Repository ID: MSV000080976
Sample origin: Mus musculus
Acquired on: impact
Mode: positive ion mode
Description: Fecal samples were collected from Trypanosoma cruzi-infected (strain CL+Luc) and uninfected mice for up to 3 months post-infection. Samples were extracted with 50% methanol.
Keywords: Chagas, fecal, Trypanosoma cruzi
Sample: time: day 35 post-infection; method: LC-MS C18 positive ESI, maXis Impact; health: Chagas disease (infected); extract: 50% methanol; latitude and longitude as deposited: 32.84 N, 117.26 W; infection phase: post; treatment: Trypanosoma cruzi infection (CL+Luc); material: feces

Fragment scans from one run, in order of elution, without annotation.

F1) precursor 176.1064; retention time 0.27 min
{(159.0787, 75) | (158.0836, 38) | (149.0332, 38) | (133.0385, 44) | (130.0886, 49) | (128.1123, 69) | (128.0752, 39) | (119.0254, 53) | (116.0741, 193) | (114.0585, 55) | (113.0752, 385) | (112.0794, 111) | (100.0789, 41) | (98.0645, 227) | (97.0779, 53) | (87.0486, 80) | (84.0847, 70) | (84.0503, 36) | (71.0742, 38) | (70.0694, 1000)}

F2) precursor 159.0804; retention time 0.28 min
{(151.0478, 308) | (138.9692, 444) | (133.0385, 612) | (123.0145, 350) | (121.0384, 1000) | (119.0268, 350) | (115.0267, 437) | (102.0595, 266) | (101.0640, 755) | (86.9975, 336) | (85.0182, 647) | (84.0857, 343) | (70.0711, 273)}

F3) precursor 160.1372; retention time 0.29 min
{(160.1376, 1000) | (156.9757, 78) | (151.0498, 168) | (149.0314, 39) | (138.9706, 60) | (134.0390, 62) | (133.0383, 365) | (131.0215, 99) | (125.0217, 36) | (123.0186, 62) | (122.0412, 141) | (121.0383, 216) | (118.0391, 39) | (116.9930, 49) | (115.0289, 123) | (113.0130, 41) | (105.0061, 91) | (104.0287, 65) | (103.0271, 302) | (102.0945, 73) | (101.0631, 172) | (86.9976, 120) | (86.0191, 53) | (85.0158, 94) | (84.0859, 48) | (84.0471, 68) | (83.0544, 116) | (70.0715, 46) | (68.9878, 54) | (60.0873, 67) | (58.0717, 79)}

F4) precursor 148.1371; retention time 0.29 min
{(148.1365, 736) | (146.1214, 68) | (146.0335, 47) | (133.0405, 32) | (131.0248, 64) | (130.0911, 39) | (128.0227, 153) | (123.0184, 183) | (119.0209, 45) | (118.0388, 62) | (115.0285, 71) | (105.0084, 283) | (102.0590, 47) | (101.0123, 27) | (100.0288, 99) | (87.0489, 118) | (86.9966, 214) | (85.0887, 27) | (84.0850, 1000) | (84.0494, 958) | (82.0181, 74) | (74.0293, 35) | (68.9880, 66) | (67.0602, 35) | (60.0863, 49)}

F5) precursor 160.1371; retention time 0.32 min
{(160.1380, 1000) | (156.9766, 82) | (151.0485, 344) | (150.0343, 44) | (149.0348, 119) | (138.9654, 53) | (137.0311, 51) | (134.0399, 113) | (133.0380, 556) | (131.0234, 106) | (125.0144, 78) | (124.0208, 47) | (123.0153, 87) | (122.0391, 99) | (121.0385, 353) | (120.0235, 52) | (119.0236, 102) | (117.0071, 48) | (116.0293, 54) | (115.0268, 140) | (113.0124, 73) | (106.0107, 63) | (105.0069, 146) | (104.0309, 96) | (103.0288, 342) | (101.0634, 242) | (101.0126, 64) | (88.9954, 50) | (87.9965, 56) | (86.9978, 168) | (85.0178, 280) | (83.0537, 49) | (70.0693, 49) | (60.0877, 58)}

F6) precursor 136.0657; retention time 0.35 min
{(136.0657, 601) | (131.0216, 21) | (121.0404, 21) | (120.0409, 86) | (119.0390, 1000) | (110.0391, 95) | (109.0545, 63) | (94.0447, 79) | (93.0491, 97) | (92.0284, 198) | (91.0587, 30)}

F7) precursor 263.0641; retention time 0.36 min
{(220.9841, 70) | (219.9885, 138) | (218.9868, 1000) | (200.9766, 185) | (192.9910, 108) | (191.9940, 121) | (190.9928, 780) | (189.0368, 65) | (185.0332, 61) | (182.9664, 88) | (181.0081, 77) | (173.0340, 207) | (172.9812, 159) | (171.0174, 86) | (164.9963, 65) | (163.9996, 71) | (162.9973, 523) | (161.0322, 100) | (155.0239, 132) | (154.9728, 121) | (153.0126, 86) | (149.0347, 82) | (147.0175, 208) | (145.0386, 88) | (144.9866, 147) | (143.0224, 84) | (137.0312, 62) | (135.0030, 57) | (131.0243, 100) | (129.0067, 154) | (126.9765, 66) | (122.0760, 69) | (119.0225, 142) | (116.9913, 71) | (101.0119, 77) | (98.9800, 105)}

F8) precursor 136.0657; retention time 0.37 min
{(136.0654, 551) | (121.0425, 31) | (120.0423, 40) | (119.0390, 1000) | (110.0395, 92) | (109.0542, 63) | (94.0450, 67) | (93.0486, 84) | (92.0287, 153) | (91.0583, 33) | (67.0347, 27) | (65.0191, 21)}

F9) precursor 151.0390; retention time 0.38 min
{(147.0344, 34) | (146.0338, 214) | (135.0358, 21) | (130.0209, 27) | (129.0262, 52) | (128.0231, 477) | (125.0162, 74) | (124.0188, 23) | (123.0176, 531) | (120.0380, 23) | (119.0400, 30) | (118.0381, 191) | (111.0134, 41) | (110.0379, 23) | (110.0125, 152) | (107.0050, 94) | (106.0078, 112) | (105.0075, 1000) | (102.0246, 32) | (101.0315, 26) | (100.0282, 219) | (96.9930, 156) | (88.9955, 100) | (87.9973, 76) | (86.9972, 936) | (83.0192, 21) | (82.0184, 165) | (69.9881, 29) | (68.9869, 280) | (66.0235, 36)}

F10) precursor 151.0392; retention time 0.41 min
{(148.0334, 27) | (147.0348, 38) | (146.0342, 222) | (135.0339, 44) | (129.0237, 66) | (128.9879, 20) | (128.0235, 273) | (125.0141, 37) | (124.0197, 27) | (123.0178, 497) | (118.0391, 164) | (112.0087, 23) | (111.0126, 28) | (110.0392, 22) | (110.0133, 140) | (107.0058, 91) | (106.0083, 105) | (105.0074, 1000) | (102.0259, 25) | (101.0282, 24) | (100.0286, 222) | (98.9801, 22) | (96.9923, 104) | (95.0652, 28) | (88.9964, 43) | (87.9982, 77) | (86.9970, 702) | (82.0185, 101) | (69.9873, 21) | (68.9866, 222) | (66.0232, 27) | (61.0161, 20)}

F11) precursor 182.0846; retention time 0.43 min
{(174.9906, 111) | (173.0018, 169) | (172.0489, 95) | (171.0296, 73) | (164.9747, 78) | (162.9969, 66) | (157.0067, 168) | (156.9815, 85) | (154.9904, 135) | (154.0394, 62) | (151.0327, 94) | (149.0338, 850) | (148.0435, 79) | (138.9947, 140) | (137.0800, 76) | (136.9783, 109) | (136.0795, 773) | (135.0942, 104) | (132.0246, 95) | (131.9778, 83) | (131.0228, 617) | (123.0484, 581) | (123.0074, 74) | (120.9851, 83) | (119.0529, 763) | (118.0693, 61) | (113.9686, 106) | (113.0116, 268) | (109.0695, 87) | (107.0540, 243) | (105.0487, 114) | (104.1118, 109) | (97.9718, 92) | (95.0528, 448) | (92.0634, 61) | (91.0585, 1000)}

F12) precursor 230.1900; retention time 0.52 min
{(230.1890, 130) | (228.1456, 112) | (207.0206, 66) | (206.0268, 72) | (205.0221, 312) | (196.0636, 75) | (189.0100, 68) | (187.0116, 231) | (179.0275, 60) | (177.0286, 93) | (174.9887, 123) | (162.0317, 68) | (161.0124, 59) | (160.0210, 69) | (159.0175, 143) | (151.0286, 74) | (150.1136, 108) | (149.0361, 119) | (136.0790, 108) | (133.0172, 95) | (131.0235, 118) | (125.0732, 101) | (123.0156, 132) | (119.0060, 78) | (117.0055, 104) | (115.0295, 74) | (115.0089, 64) | (114.0969, 127) | (112.0567, 123) | (110.0769, 73) | (105.0068, 336) | (100.0798, 1000) | (98.9982, 74) | (86.9984, 141) | (84.0848, 176) | (84.0496, 64)}

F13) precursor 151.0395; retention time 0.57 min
{(146.0340, 211) | (135.0345, 47) | (133.0569, 46) | (130.0202, 51) | (129.0243, 43) | (128.9916, 35) | (128.0239, 385) | (125.0130, 44) | (124.0177, 77) | (123.0178, 467) | (118.0399, 100) | (110.0383, 63) | (110.0119, 155) | (107.0051, 65) | (106.0094, 152) | (105.0631, 39) | (105.0072, 1000) | (102.0265, 35) | (100.0286, 189) | (98.9798, 32) | (96.9932, 147) | (88.9940, 94) | (87.9972, 49) | (86.9977, 740) | (82.0191, 136) | (68.9871, 155)}

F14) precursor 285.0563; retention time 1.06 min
{(269.9174, 51) | (263.9082, 370) | (252.9602, 63) | (252.9180, 60) | (244.9408, 116) | (237.8819, 80) | (234.9536, 63) | (210.0130, 57) | (189.0735, 65) | (188.0740, 1000) | (170.0662, 81) | (160.0800, 65) | (159.0962, 217) | (158.0882, 57) | (157.0786, 88) | (147.0682, 94) | (146.0641, 906) | (144.0840, 249) | (142.0681, 75) | (134.9468, 61) | (132.0840, 89) | (130.0696, 85) | (118.0679, 174) | (84.0836, 79)}

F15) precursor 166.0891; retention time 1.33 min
{(145.0552, 68) | (142.9879, 306) | (133.9837, 153) | (124.9794, 96) | (121.0919, 50) | (120.0850, 408) | (117.0613, 81) | (105.0491, 96) | (103.0589, 274) | (102.9740, 181) | (93.0742, 50) | (91.0593, 70) | (84.9644, 1000)}

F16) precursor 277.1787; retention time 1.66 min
{(266.9600, 24) | (254.9607, 20) | (253.9648, 53) | (252.9652, 320) | (248.9438, 61) | (236.9497, 95) | (235.9538, 151) | (234.9552, 1000) | (231.9377, 22) | (217.9472, 23) | (216.9461, 195) | (213.9267, 46) | (203.9419, 20) | (198.9356, 89) | (186.9378, 21) | (183.9153, 24) | (170.9659, 33) | (169.9361, 27) | (136.0813, 45) | (118.0901, 127) | (100.0795, 146) | (84.9650, 39) | (82.0710, 30)}

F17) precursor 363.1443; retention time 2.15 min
{(337.2112, 76) | (335.1961, 58) | (323.8674, 54) | (305.8619, 49) | (305.0962, 213) | (304.0948, 1000) | (296.8749, 52) | (296.1066, 49) | (279.1212, 134) | (278.1164, 490) | (260.1048, 364) | (231.0791, 76) | (205.0975, 88) | (176.0728, 78) | (150.0580, 126) | (144.0861, 125) | (113.0790, 49) | (86.0415, 202)}

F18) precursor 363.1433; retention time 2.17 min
{(338.9096, 79) | (337.2104, 92) | (336.9094, 45) | (328.8703, 48) | (323.8741, 37) | (305.0984, 197) | (304.0951, 1000) | (300.8929, 62) | (279.1163, 50) | (278.1159, 456) | (276.1038, 47) | (261.1109, 55) | (260.1070, 320) | (258.0875, 35) | (233.0958, 36) | (232.1110, 78) | (231.0790, 48) | (219.0814, 55) | (205.0986, 51) | (167.1113, 82) | (151.0645, 42) | (150.0582, 46) | (113.0756, 41) | (111.0583, 70) | (86.0391, 158) | (84.0873, 35)}

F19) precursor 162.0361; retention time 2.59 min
{(148.0418, 79) | (148.0113, 52) | (146.0628, 132) | (145.0541, 154) | (144.0488, 829) | (143.0415, 113) | (142.9890, 56) | (137.0297, 51) | (135.0657, 70) | (134.0643, 328) | (133.0567, 148) | (128.0282, 51) | (117.0601, 144) | (116.0537, 1000) | (107.0534, 161) | (106.0699, 55) | (105.0527, 51) | (90.0471, 59) | (89.0424, 357)}

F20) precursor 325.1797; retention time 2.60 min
{(307.1792, 146) | (300.0125, 244) | (296.0401, 190) | (282.1824, 313) | (282.0308, 490) | (264.0203, 171) | (256.0550, 88) | (252.0505, 156) | (238.0435, 168) | (238.0048, 87) | (234.0397, 84) | (224.0521, 107) | (221.0965, 134) | (213.1285, 166) | (208.0631, 159) | (194.0855, 242) | (189.1265, 102) | (180.0668, 114) | (179.0732, 90) | (177.1074, 121) | (164.0734, 97) | (162.0587, 1000) | (156.0811, 129) | (155.1193, 78) | (152.0746, 121) | (144.0860, 546) | (143.1235, 111) | (137.0632, 638) | (136.0785, 117) | (132.1059, 422) | (124.0432, 78) | (110.0750, 326) | (98.0629, 79) | (86.1007, 286) | (84.0855, 98) | (70.0716, 107)}

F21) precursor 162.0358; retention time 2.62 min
{(148.0428, 44) | (146.0635, 54) | (145.0549, 102) | (144.0490, 742) | (143.0413, 28) | (134.0643, 384) | (133.0560, 69) | (128.0278, 44) | (119.0234, 40) | (117.0600, 148) | (117.0386, 27) | (116.0535, 1000) | (107.0528, 127) | (106.0698, 81) | (105.0489, 57) | (104.0543, 21) | (92.0535, 23) | (91.0575, 36) | (90.0415, 27) | (89.0434, 414) | (79.0593, 25)}

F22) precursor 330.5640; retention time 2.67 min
{(300.0430, 67) | (283.0364, 39) | (282.0321, 407) | (264.0214, 155) | (256.0530, 148) | (254.0365, 73) | (246.0110, 50) | (238.0423, 140) | (236.0290, 28) | (228.0580, 63) | (220.0320, 83) | (210.0477, 73) | (208.0639, 47) | (202.0214, 62) | (192.0368, 40) | (190.0537, 51) | (163.0624, 95) | (162.0592, 1000) | (148.0434, 21) | (144.0488, 47) | (134.0640, 34)}

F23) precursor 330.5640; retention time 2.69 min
{(300.0424, 71) | (283.0349, 41) | (282.0319, 369) | (264.0211, 133) | (256.0523, 159) | (254.0369, 78) | (246.0105, 52) | (238.0421, 144) | (236.0275, 33) | (228.0583, 67) | (220.0320, 93) | (210.0475, 80) | (208.0640, 39) | (202.0213, 56) | (192.0371, 42) | (190.0537, 44) | (163.0620, 96) | (162.0590, 1000) | (148.0434, 22) | (144.0486, 48) | (134.0643, 44)}

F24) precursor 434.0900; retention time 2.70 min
{(300.0420, 64) | (283.0357, 48) | (282.0318, 364) | (264.0217, 130) | (256.0522, 44) | (246.0116, 40) | (238.0425, 28) | (231.0493, 57) | (230.0461, 1000) | (208.0644, 123) | (190.0536, 101) | (163.0624, 68) | (162.0590, 585)}

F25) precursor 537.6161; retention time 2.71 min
{(472.0775, 64) | (471.0732, 258) | (455.0663, 30) | (454.0663, 166) | (453.0634, 684) | (300.0423, 93) | (283.0349, 70) | (282.0316, 509) | (265.0252, 22) | (264.0213, 187) | (246.0111, 62) | (236.0435, 45) | (209.0672, 62) | (208.0642, 516) | (191.0570, 44) | (190.0536, 336) | (163.0621, 92) | (162.0590, 1000)}

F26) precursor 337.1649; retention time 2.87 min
{(319.2092, 35) | (312.9328, 59) | (308.9099, 35) | (294.9225, 48) | (294.1867, 69) | (283.0303, 49) | (282.0306, 150) | (264.0171, 37) | (256.0541, 65) | (238.0399, 41) | (235.1292, 137) | (234.1271, 1000) | (228.0567, 36) | (217.1017, 39) | (207.1262, 35) | (206.1203, 219) | (189.0553, 32) | (179.0821, 34) | (175.1209, 34) | (164.0739, 49) | (162.0584, 197) | (158.0655, 42) | (150.0646, 40) | (147.1205, 36) | (147.0551, 45) | (146.0636, 73) | (136.0810, 55) | (130.0912, 51) | (130.0673, 40) | (129.1057, 38) | (124.0819, 36) | (120.0844, 42) | (110.0742, 59) | (107.0518, 34) | (84.0837, 32) | (70.0704, 62)}

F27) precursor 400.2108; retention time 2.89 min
{(400.2101, 871) | (398.1913, 90) | (356.2159, 108) | (355.2059, 286) | (354.2053, 1000) | (354.1575, 45) | (339.1914, 45) | (336.1969, 61) | (327.1930, 46) | (307.1605, 44) | (300.0381, 44) | (287.1003, 44) | (282.0366, 84) | (256.0500, 40) | (245.0491, 61) | (244.0503, 79) | (243.1089, 59) | (216.0519, 76) | (202.1115, 120) | (175.0843, 44) | (162.0578, 136) | (156.0806, 382) | (152.0765, 43) | (145.0522, 54) | (136.0785, 114) | (130.0895, 48) | (129.1063, 43) | (113.0765, 49) | (111.0788, 106) | (110.0746, 725) | (95.0650, 61) | (84.0858, 60) | (84.0509, 45) | (70.0713, 108)}

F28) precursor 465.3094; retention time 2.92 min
{(465.3087, 1000) | (463.1693, 36) | (447.3056, 43) | (429.1087, 33) | (386.2281, 37) | (366.2412, 49) | (349.2147, 111) | (339.0943, 33) | (333.0960, 33) | (317.2673, 60) | (299.2495, 43) | (283.1528, 35) | (282.0323, 72) | (238.1058, 40) | (237.1010, 175) | (223.1546, 31) | (209.1044, 106) | (208.0716, 85) | (201.1637, 177) | (192.0739, 36) | (191.0954, 70) | (188.0851, 31) | (172.1578, 34) | (171.1523, 403) | (164.0855, 51) | (162.0583, 54) | (137.0665, 39) | (131.1010, 37) | (130.0905, 350) | (130.0597, 54) | (129.1080, 33) | (112.1164, 49) | (112.0817, 42) | (110.0726, 50) | (101.0800, 33) | (100.0798, 382)}

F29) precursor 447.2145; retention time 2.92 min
{(445.2116, 35) | (361.0913, 26) | (359.1128, 55) | (350.1746, 26) | (348.1351, 33) | (324.0995, 29) | (311.0948, 69) | (310.0803, 26) | (297.1095, 26) | (282.0279, 30) | (271.1060, 32) | (233.0948, 28) | (215.1392, 31) | (195.0734, 26) | (178.0618, 151) | (177.0581, 1000) | (175.0815, 34) | (175.0408, 37) | (173.0948, 35) | (169.1396, 25) | (165.0588, 29) | (162.0590, 64) | (151.0436, 34) | (150.0656, 30) | (149.0641, 75) | (148.0552, 28) | (147.0470, 43) | (145.0320, 284) | (136.0795, 51) | (130.0914, 37) | (119.0536, 29) | (116.0767, 41) | (110.0745, 40) | (86.1013, 42) | (84.0846, 59) | (70.0692, 33)}

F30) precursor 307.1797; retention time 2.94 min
{(307.1801, 266) | (305.1595, 132) | (286.9340, 69) | (282.0305, 150) | (264.2087, 132) | (263.9063, 88) | (254.0387, 67) | (243.1163, 69) | (238.0416, 61) | (221.1664, 80) | (221.0478, 524) | (206.1226, 77) | (204.0357, 71) | (203.0374, 577) | (175.0458, 89) | (171.1049, 77) | (170.0995, 302) | (164.0787, 58) | (162.0583, 127) | (156.0861, 78) | (147.0485, 82) | (146.0617, 101) | (146.0295, 154) | (138.0687, 63) | (137.1119, 89) | (137.0629, 415) | (133.0654, 58) | (130.0672, 121) | (123.0489, 71) | (112.0906, 892) | (110.0747, 161) | (107.0527, 57) | (100.0257, 68) | (86.1011, 62) | (84.0855, 105) | (70.0702, 1000)}
